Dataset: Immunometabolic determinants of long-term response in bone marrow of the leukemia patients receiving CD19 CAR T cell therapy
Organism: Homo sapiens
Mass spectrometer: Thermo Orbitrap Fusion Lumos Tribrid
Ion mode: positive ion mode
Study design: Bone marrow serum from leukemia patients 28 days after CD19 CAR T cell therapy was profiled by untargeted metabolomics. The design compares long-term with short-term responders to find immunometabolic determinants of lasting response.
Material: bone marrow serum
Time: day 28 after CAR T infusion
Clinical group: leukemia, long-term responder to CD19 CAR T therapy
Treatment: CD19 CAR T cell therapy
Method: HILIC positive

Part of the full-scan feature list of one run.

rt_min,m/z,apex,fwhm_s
6.52,160.0757,2.2e5,3
6.52,307.1443,1.9e5,3
6.52,431.1683,1.9e5,3
6.52,105.0699,1.7e5,5
6.53,243.0531,1.6e6,5
6.53,218.0924,1.5e6,3
6.53,249.0610,1.0e6,5
6.53,131.0491,6.2e5,5
6.53,92.0575,5.6e5,5
6.53,122.0811,4.1e5,9
6.53,265.0574,2.3e5,7
6.53,409.1265,2.1e5,3
6.53,127.0977,1.8e5,7
6.53,204.0197,1.7e5,9
6.53,408.1231,1.6e5,4
6.54,163.0536,9.7e5,8
6.54,145.0760,5.8e5,5
6.54,157.9746,2.9e5,14
6.54,219.0765,2.5e5,3
6.54,223.0551,2.2e5,6
6.54,259.0493,1.7e5,5
6.55,220.1333,1.7e5,21
6.56,131.0895,4.6e5,2
6.56,139.0502,3.5e5,5
6.56,200.0230,3.1e5,15
6.57,230.1864,5.6e5,3
6.57,301.0617,2.7e5,6
6.57,260.0532,1.7e5,8
6.58,294.1338,3.2e5,27
6.58,445.1775,2.1e5,22
6.58,279.0840,2.1e5,3
6.58,248.0429,2.1e5,6
6.58,85.0841,1.9e5,6
6.58,134.1061,1.7e5,6
6.58,244.1908,1.6e5,24
6.59,202.1186,7.2e5,7
6.59,80.1309,5.6e5,14
6.59,136.0756,4.1e5,4
6.59,102.0549,3.1e5,9
6.59,166.1567,3.1e5,6
6.59,302.1964,2.8e5,4
6.59,130.0907,2.3e5,3
6.59,140.0681,1.7e6,2
6.59,192.0655,1.4e6,4
6.59,94.0651,6.7e5,4
6.59,231.0740,6.6e5,4
6.59,145.0987,5.3e5,3
6.59,133.0989,2.2e5,5
6.59,177.0692,1.9e5,7
6.59,121.1575,1.7e5,5
6.59,120.0443,1.6e5,3
6.60,287.1967,8.8e5,3
6.60,182.0578,5.4e5,4
6.60,585.2706,2.8e5,6
6.60,285.0945,1.9e5,40
6.60,130.0921,1.8e5,4
6.61,261.1809,1.6e6,3
6.61,253.0560,4.4e5,5
6.61,178.2901,3.5e5,9
6.61,203.1502,2.2e5,5
6.61,219.0266,2.2e5,2
6.61,188.1393,2.1e5,5
6.61,359.1246,2.0e5,13
6.61,158.0672,1.8e5,14
6.61,284.2422,1.6e5,2
6.62,106.0862,1.7e6,2
6.62,203.0526,1.6e6,3
6.62,178.0862,5.3e5,4
6.62,177.1346,5.2e5,7
6.62,283.1629,2.5e5,3
6.62,258.1085,2.0e5,3
6.63,119.0929,5.3e5,5
6.63,287.0458,2.9e5,7
6.63,126.0662,1.7e5,3
6.64,284.0991,4.1e5,9
6.64,240.1209,2.5e5,3
6.64,85.0284,2.4e5,3
6.64,220.1808,2.2e5,8
6.65,152.0567,4.5e5,9
6.65,162.1237,3.2e5,6
6.65,322.2953,1.7e5,18
6.66,184.0903,1.4e6,5
6.66,126.1364,6.0e5,10
6.66,301.1695,2.9e5,4
6.66,169.0668,2.2e5,4
6.67,119.0830,1.6e6,6
6.67,253.1184,2.2e5,5
6.67,273.1213,2.2e5,3
6.67,199.1012,2.1e5,3
6.67,119.4778,1.9e5,3
6.68,109.0760,1.0e6,3
6.68,263.1392,4.5e5,3
6.68,216.0543,2.5e5,5
6.68,116.7197,1.9e5,5
6.68,119.4766,1.8e5,7
6.70,131.1177,6.6e5,2
6.71,80.9478,2.3e5,12
6.72,131.1179,1.2e6,2
6.72,89.0345,1.1e6,4
6.72,260.1494,5.9e5,4
6.72,114.0914,4.8e5,4
6.72,265.1118,3.9e5,4
6.72,104.9923,2.9e5,11
6.73,306.0811,5.2e5,9
6.73,240.1020,4.4e5,4
6.73,330.0714,2.8e5,3
6.73,102.0913,2.5e5,9
6.73,403.0878,2.0e5,3
6.73,152.0706,1.9e5,9
6.73,302.9958,1.7e5,12
6.74,381.1057,7.4e5,4
6.74,245.0370,5.5e5,10
6.74,98.0712,3.9e5,9
6.74,308.0895,3.4e5,4
6.74,397.0796,2.1e5,3
6.74,241.1296,1.8e5,2
6.75,84.0807,8.9e5,3
6.75,118.1224,6.8e5,6
6.75,111.0165,3.2e5,6
6.75,108.0477,3.1e5,3
6.75,231.0840,3.1e5,5
6.75,226.1551,1.7e5,3
6.76,140.0019,1.5e6,10
6.76,223.1078,1.3e6,4
6.76,148.0968,8.6e5,5
6.76,130.0975,6.1e5,5
6.77,89.0345,1.9e6,5
6.77,176.0658,6.4e5,6
6.77,252.0197,6.1e5,12
6.77,122.0811,5.2e5,5
6.77,200.9966,4.9e5,10
6.77,163.0536,4.8e5,6
6.77,301.0613,3.5e5,3
6.77,162.9070,3.2e5,12
6.77,266.1387,3.0e5,6
6.77,80.0495,3.0e5,6
6.77,157.9746,2.9e5,8
6.77,91.0502,2.8e5,6
6.77,158.0125,2.2e5,8
6.77,430.1616,2.1e5,6
6.77,219.0266,1.7e5,6
6.77,174.1238,1.7e5,5
6.78,203.0526,1.8e6,5
6.78,145.0760,5.4e5,6
6.78,203.0815,3.6e5,6
6.78,75.0553,3.3e5,7
6.78,359.1244,3.1e5,5
6.78,248.0428,2.7e5,5
6.78,291.2532,2.6e5,13
6.78,230.0701,2.0e5,5
6.78,180.9784,1.6e5,9
6.79,218.0925,5.3e5,6
6.79,139.9879,2.4e5,11
6.80,181.0285,9.0e5,10
6.80,125.1073,8.4e5,8
6.80,88.0757,5.2e5,9
6.80,98.0964,4.1e5,5
6.80,112.0618,3.7e5,6
6.80,217.1048,3.6e5,12
6.80,72.0808,3.5e5,5
6.80,200.0231,3.3e5,9
6.80,308.2797,2.2e5,14
6.80,95.0604,2.2e5,51
6.80,99.0553,1.7e5,7
6.80,169.0607,1.7e5,6
6.81,199.0012,1.4e6,9
6.81,237.0870,2.9e5,3
6.81,100.0869,2.2e5,7
6.81,112.0869,1.7e5,6
6.82,130.0975,1.1e6,4
6.82,124.0869,5.0e5,3
6.82,225.2074,2.0e5,8
6.82,96.9218,1.9e5,2
6.83,104.1070,4.8e5,8
6.83,192.0398,3.6e5,2
6.83,300.9465,2.7e5,2
6.84,94.9296,1.2e6,3
6.84,220.9415,1.1e6,3
6.84,182.0579,9.8e5,3
6.84,182.8883,8.4e5,2
6.84,305.9908,8.3e5,2
6.84,126.1364,7.8e5,21
6.84,392.9063,7.2e5,8
6.84,424.2825,5.3e5,2
6.84,329.2090,5.2e5,3
6.84,280.8652,5.1e5,2
6.84,243.0015,3.2e5,7
6.84,316.0946,2.8e5,2
6.84,241.9980,2.7e5,2
6.84,276.9845,2.6e5,2
6.84,343.2241,2.3e5,3
6.84,371.1021,1.8e5,2
6.84,310.8474,1.3e6,6
6.84,512.8739,1.1e6,6
6.84,114.8929,9.4e5,9
6.84,403.9678,6.2e5,3
6.84,610.8513,4.7e5,5
6.84,406.8268,4.1e5,6
6.85,362.9048,6.2e5,6
6.85,514.8724,3.7e5,6
6.85,210.8728,2.7e5,6
6.85,192.9066,2.0e5,7
6.85,604.7785,1.8e5,5
6.86,166.9507,1.7e6,6
6.86,220.9017,3.9e5,5
6.86,602.7809,2.6e5,5
6.86,116.8909,2.1e5,8
6.86,83.7224,2.0e5,4
6.86,83.7237,1.6e5,3
6.87,140.9363,1.2e6,5
6.87,630.8217,1.1e6,3
6.87,178.2907,6.7e5,3
6.87,83.2228,4.6e5,5
6.87,83.2244,3.8e5,4
6.87,320.8768,3.8e5,3
6.87,190.9118,3.2e5,6
6.87,408.8248,2.9e5,6
6.87,168.9488,2.7e5,6
6.87,164.9350,2.1e5,6
6.87,460.8820,2.1e5,4
6.87,514.8311,1.9e5,3
6.87,309.8530,1.8e5,5
6.87,122.9245,1.7e5,4
6.88,434.8676,1.6e6,5
6.88,318.8787,1.0e6,5
6.88,728.7998,4.9e5,3
6.88,504.8035,4.8e5,6
6.88,334.8684,4.7e5,3
6.88,264.9278,4.0e5,6
6.88,79.9897,4.0e5,6
6.88,386.8656,2.0e5,5
6.88,206.9821,1.6e5,7
6.89,178.2871,6.7e5,5
6.89,292.8820,2.8e5,6
6.89,237.8916,1.9e5,8
6.90,416.8956,7.8e5,6
6.90,470.8063,3.1e5,6
6.90,312.8449,2.3e5,6
6.91,178.8735,8.9e5,8
6.91,290.8839,8.0e5,7
6.91,372.8293,7.5e5,6
6.91,273.1364,3.3e5,9
6.91,374.8270,2.2e5,6
6.91,233.9931,2.1e5,3
6.91,335.8689,1.8e5,6
6.91,96.9277,1.8e5,4
6.92,312.9023,4.4e5,4
6.92,424.2825,3.4e5,5
6.92,373.2348,3.2e5,12
6.92,224.0685,2.5e5,3
6.92,164.9463,2.5e5,11
6.92,437.2064,2.4e5,4
6.92,261.0737,1.7e5,12
6.92,371.1017,1.6e5,3
6.93,233.0788,9.0e5,13
6.93,294.9295,6.4e5,5
6.93,232.8110,5.0e5,13
6.93,189.0524,4.9e5,9
6.93,186.1125,4.4e5,4
6.93,300.9465,4.1e5,3
6.93,316.0947,3.1e5,5
6.93,332.0896,3.0e5,6
6.93,343.2243,2.8e5,7
6.93,314.8984,2.1e5,5
6.93,274.9098,2.0e5,3
6.93,304.0948,1.6e5,5
6.93,398.9229,1.6e5,2
6.94,150.0583,1.5e6,2
6.94,277.1047,2.9e5,13
6.94,120.9662,2.1e5,8
6.95,83.0603,6.8e5,3
6.95,323.9472,2.9e5,4
6.95,221.9930,2.4e5,6
6.95,100.0869,2.3e5,9
6.96,225.9702,1.8e6,5
6.96,125.1073,6.3e5,2
6.97,307.9734,1.8e5,5
6.99,102.0372,1.3e6,5
6.99,209.9962,7.4e5,5
6.99,89.0345,5.3e5,9
6.99,124.0869,5.3e5,4
6.99,104.0528,3.8e5,5
6.99,80.1309,3.7e5,20
6.99,148.0427,2.0e5,5
7.00,140.0018,1.1e6,5
7.00,132.1017,5.8e5,12
7.00,194.0222,2.1e5,4
7.00,102.0549,1.7e5,8
7.01,118.1225,4.2e5,19
7.01,100.0757,3.7e5,6
7.01,265.1769,2.5e5,18
7.01,139.9146,2.0e5,17
7.02,150.0774,7.3e5,4
7.02,194.8547,4.0e5,12
7.02,111.0916,1.9e5,8
7.02,258.1700,1.8e5,6
7.03,195.0530,1.4e6,6
7.03,179.0791,1.0e6,4
7.03,247.1664,4.5e5,18
7.03,88.0756,4.2e5,16
7.03,104.9923,3.3e5,6
7.03,198.0695,2.5e5,4
7.03,158.1537,1.6e5,14
7.04,74.0963,1.2e6,15
7.04,125.1072,9.0e5,8
7.04,160.9013,4.7e5,11
7.04,532.2507,4.5e5,15
7.04,157.9744,3.6e5,17
7.04,139.1228,2.6e5,18
7.04,125.0821,2.4e5,5
7.04,120.0806,1.7e5,20
7.05,262.1649,1.2e6,4
7.05,187.1440,2.2e5,9
7.05,352.3053,1.7e5,19
7.06,180.9783,1.8e5,13
7.07,83.0602,8.8e5,9
7.07,116.0816,8.4e5,4
7.07,124.0867,6.3e5,9
7.07,99.0551,5.9e5,4
7.07,202.9693,1.9e5,12
7.08,85.0282,1.7e6,2
7.08,104.9920,4.3e5,9
7.08,200.0230,3.3e5,19
7.08,139.9877,2.9e5,18
7.08,178.8806,1.8e5,13
7.09,236.1837,1.0e6,23
7.09,377.1660,2.2e5,19
7.09,221.9564,1.7e5,9
7.10,199.0011,1.5e6,17
7.10,181.0283,8.5e5,19
7.10,205.9819,3.0e5,9
7.11,183.0050,3.2e5,4
7.11,182.0784,2.6e5,4
7.11,198.0524,2.5e5,5
7.11,144.9272,2.0e5,9
7.12,205.1202,1.3e6,5
7.12,167.0310,7.4e5,4
7.12,200.9966,6.4e5,16
7.12,145.0491,4.2e5,5
7.13,144.1015,1.2e6,5
7.13,125.1069,8.7e5,2
7.13,81.0445,3.8e5,7
7.13,291.2529,2.5e5,21
7.13,261.1304,1.6e5,12
7.14,217.1043,6.0e5,13
7.14,126.1361,5.6e5,6
7.14,97.0759,3.0e5,18
7.14,112.0866,2.4e5,11
7.14,178.2885,2.3e5,2
7.14,171.1490,2.2e5,21
7.14,162.0133,1.8e5,2
7.14,220.1331,1.6e5,15
7.15,83.0601,8.0e5,2
7.15,91.0500,5.1e5,9
7.15,279.0931,3.8e5,20
7.15,399.2502,3.6e5,19
7.15,130.1588,2.9e5,9
7.15,554.9043,2.7e5,15
7.15,149.0959,2.2e5,15
7.16,106.0860,1.7e6,3
7.16,176.1278,5.9e5,4
7.16,150.0582,2.1e5,4
7.16,111.0551,1.7e5,16
7.17,225.2072,4.9e5,16
7.17,96.9216,3.6e5,12
7.17,173.0783,2.3e5,14
7.17,168.1129,2.1e5,4
7.18,122.0809,9.5e5,4
7.18,151.0963,5.7e5,26
7.18,252.0194,3.4e5,16
7.18,72.0807,2.7e5,3
7.18,144.9820,2.6e5,20
7.18,308.2794,2.1e5,19
7.18,220.1079,1.7e5,10
7.19,188.1280,1.5e6,5
7.19,195.1225,1.3e6,23
7.19,537.8781,3.6e5,14
7.19,194.1173,3.1e5,14
7.19,158.0123,2.2e5,20
7.19,74.0599,2.1e5,22
7.19,215.1387,2.1e5,11
7.19,359.1241,1.9e5,9
7.19,83.0603,1.1e6,5
7.19,241.1545,3.8e5,15
7.19,190.0084,3.5e5,9
7.19,174.1236,2.5e5,6
7.20,294.1335,1.9e5,18
7.21,148.0967,1.8e6,5
7.21,125.1301,9.9e5,2
7.21,186.1124,4.4e5,5
7.21,130.0861,4.4e5,5
7.21,278.1385,3.6e5,19
7.21,74.0236,2.9e5,5
7.21,210.9927,2.4e5,16
7.21,192.0605,1.8e5,4
7.21,126.0912,1.7e5,22
7.21,285.0943,1.7e5,7
7.21,218.0423,1.6e5,6
7.22,279.0384,5.4e5,8
7.22,221.0244,3.3e5,8
